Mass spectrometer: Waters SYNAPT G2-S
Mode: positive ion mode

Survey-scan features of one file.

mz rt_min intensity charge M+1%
779.5130 11.69 1.1e3 - -
763.5156 11.75 1.9e3 - -
805.5392 11.75 1.2e3 - -
757.4908 11.83 1.5e3 2 74
811.5124 11.89 1.2e3 - -
695.4412 11.89 1.0e3 - -
810.5219 11.89 9.6e2 - -
754.4776 11.97 1.9e3 - -
719.5015 11.97 1.4e3 - -
836.5285 11.97 1.4e3 - -
778.4909 11.97 1.3e3 - -
699.4424 11.97 1.3e3 - -
681.4393 11.97 1.3e3 - -
845.5577 11.97 1.3e3 - -
812.5282 11.97 1.2e3 - -
382.3163 11.97 1.2e3 - -
829.5380 11.97 1.1e3 - -
775.4869 11.97 1.1e3 - -
123.0921 11.97 1.0e3 - -
844.5372 11.97 1.0e3 - -
725.4571 12.03 1.8e3 - -
746.5657 12.03 1.4e3 - -
772.4856 12.03 1.4e3 - -
744.4671 12.03 1.4e3 - -
770.4876 12.03 1.2e3 - -
776.5041 12.03 1.2e3 - -
171.1492 12.03 1.1e3 - -
814.5288 12.09 1.9e3 - -
693.4431 12.09 1.9e3 - -
721.4657 12.09 1.5e3 1 64
774.4945 12.09 1.4e3 - -
745.4923 12.09 1.3e3 - -
802.5145 12.09 1.2e3 - -
744.5891 12.09 1.1e3 - -
783.5084 12.09 1.1e3 - -
782.5031 12.17 1.3e3 - -
713.4585 12.17 1.1e3 - -
842.5394 12.17 1.1e3 - -
720.4598 12.17 1.1e3 - -
841.5516 12.17 9.3e2 - -
826.5239 12.22 1.1e3 - -
782.5111 12.22 8.5e2 - -
813.5482 12.22 8.0e2 - -
735.4701 12.30 1.7e3 - -
687.5109 12.30 1.7e3 - -
713.5264 12.30 1.5e3 1 71
727.4709 12.30 1.2e3 - -
830.5731 12.30 1.0e3 - -
792.4929 12.30 1.0e3 - -
742.4740 12.30 9.1e2 - -
279.0934 12.36 1.4e3 - -
708.4493 12.36 1.1e3 - -
792.5580 12.50 1.2e3 2 74
759.4875 12.50 9.4e2 - -
787.5130 12.50 9.0e2 - -
199.1811 12.56 8.3e2 - -
736.4676 12.56 8.1e2 - -
831.5376 12.64 9.1e2 - -
835.6619 12.64 9.1e2 - -
792.5406 12.64 9.0e2 - -
699.5675 12.64 7.6e2 - -
171.0999 12.64 6.2e2 - -
704.4576 12.64 6.2e2 - -
785.5767 12.70 2.0e3 - -
795.5791 12.70 1.6e3 - -
790.5302 12.70 1.1e3 - -
753.4906 12.70 1.0e3 - -
839.5475 12.70 8.2e2 - -
793.5579 12.78 7.1e2 - -
819.0613 12.92 1.7e3 2 60
784.5001 12.92 1.1e3 - -
789.5163 12.92 1.0e3 - -
826.5459 13.04 1.6e3 1 78
812.6199 13.32 1.5e3 - -
156.8905 13.61 1.1e3 - -
154.9906 13.61 8.4e2 - -
184.8855 13.66 1.1e3 - -
200.8575 13.66 4.7e2 - -
211.8946 13.66 4.0e2 - -
229.8598 13.66 3.8e2 - -
202.4276 13.66 2.5e2 - -
214.8905 13.74 7.7e2 - -
282.2212 13.74 4.5e2 - -
135.9925 13.80 1.3e3 - -
104.0094 13.80 4.0e2 - -
102.4560 13.80 3.3e2 - -
219.1048 13.80 3.1e2 - -
217.8601 13.88 1.9e3 - -
136.4631 13.88 1.0e3 - -
173.8695 13.88 9.3e2 - -
149.9552 13.88 9.1e2 - -
151.9463 13.88 7.0e2 - -
145.9300 13.88 6.3e2 - -
363.7889 13.88 5.7e2 - -
210.4074 13.88 4.9e2 - -
336.8623 13.88 4.6e2 - -
259.8931 13.88 4.6e2 - -
186.9566 13.88 4.4e2 - -
193.9390 13.88 4.0e2 - -
292.8568 13.88 3.7e2 - -
373.8130 13.88 3.6e2 - -
124.9765 13.88 3.6e2 - -
211.9280 13.88 3.5e2 - -
235.8715 13.88 3.3e2 - -
192.8916 13.88 3.0e2 - -
226.8962 13.88 2.7e2 - -
218.8675 13.94 1.3e3 - -
172.8622 13.94 1.2e3 - -
412.7626 13.94 1.1e3 - -
408.7866 13.94 9.4e2 - -
196.4108 13.94 6.7e2 - -
171.4198 13.94 6.3e2 - -
240.8940 13.94 5.3e2 - -
228.8852 13.94 5.1e2 - -
276.8871 13.94 4.5e2 - -
180.4254 13.94 4.4e2 - -
229.8831 13.94 3.6e2 - -
204.3971 13.94 3.4e2 - -
122.9680 13.94 3.3e2 - -
219.4132 13.94 2.9e2 - -
276.8960 13.94 2.7e2 - -
313.8464 13.94 2.7e2 - -
215.8654 13.94 2.5e2 - -
118.9368 13.94 2.5e2 - -
453.7844 14.00 9.6e2 - -
240.3924 14.00 9.5e2 - -
193.9494 14.00 7.6e2 - -
168.9174 14.00 7.6e2 - -
261.8554 14.00 5.3e2 - -
159.9648 14.00 4.0e2 - -
231.8917 14.00 4.0e2 - -
323.8331 14.00 3.1e2 - -
252.8737 14.00 2.9e2 - -
259.8863 14.00 2.7e2 - -
207.9347 14.00 2.5e2 - -
293.8409 14.00 1.8e2 - -
295.8360 14.08 1.1e3 - -
279.8664 14.08 1.0e3 - -
210.4099 14.08 7.4e2 - -
278.3423 14.08 6.3e2 - -
239.3539 14.08 5.3e2 - -
210.9421 14.08 4.6e2 - -
259.8652 14.08 4.3e2 - -
127.9753 14.08 4.2e2 - -
232.8658 14.08 3.9e2 - -
248.9011 14.08 3.6e2 - -
189.8657 14.08 3.5e2 - -
115.9397 14.08 2.6e2 - -
370.8330 14.08 2.0e2 - -
303.8837 14.13 1.4e3 - -
251.9008 14.13 1.1e3 - -
187.4044 14.13 5.1e2 - -
174.8779 14.13 4.5e2 - -
269.8405 14.13 3.5e2 - -
212.3967 14.13 2.6e2 - -
349.8866 14.13 2.2e2 - -
246.3699 14.13 1.9e2 - -
102.0132 14.21 9.9e2 - -
216.9340 14.21 5.8e2 - -
248.3597 14.21 4.5e2 - -
287.9224 14.21 4.2e2 - -
264.3435 14.21 3.7e2 - -
131.9685 14.21 3.6e2 - -
220.1136 14.21 2.8e2 - -
328.8078 14.21 2.3e2 - -
410.7672 14.21 2.3e2 - -
144.9903 14.21 2.2e2 - -
337.8375 14.21 2.0e2 - -
311.9352 14.27 3.4e2 - -
210.9086 14.27 3.2e2 - -
297.8766 14.27 3.2e2 - -
190.8730 14.27 2.8e2 - -
301.8867 14.27 2.4e2 - -
405.7773 14.27 2.2e2 - -
327.8101 14.27 2.0e2 - -
290.8606 14.35 1.3e3 - -
199.9431 14.35 5.4e2 - -
373.8105 14.35 4.0e2 - -
288.9210 14.35 3.0e2 - -
166.9320 14.35 2.5e2 - -
210.9473 14.35 1.8e2 - -
191.9322 14.41 1.1e3 - -
409.7591 14.41 4.5e2 - -
257.8812 14.41 2.8e2 - -
313.8812 14.41 2.8e2 - -
368.8280 14.41 2.7e2 - -
237.9309 14.46 3.3e2 - -
445.8053 14.54 6.3e2 - -
335.8630 14.60 2.9e2 - -
228.8823 14.74 3.6e2 - -
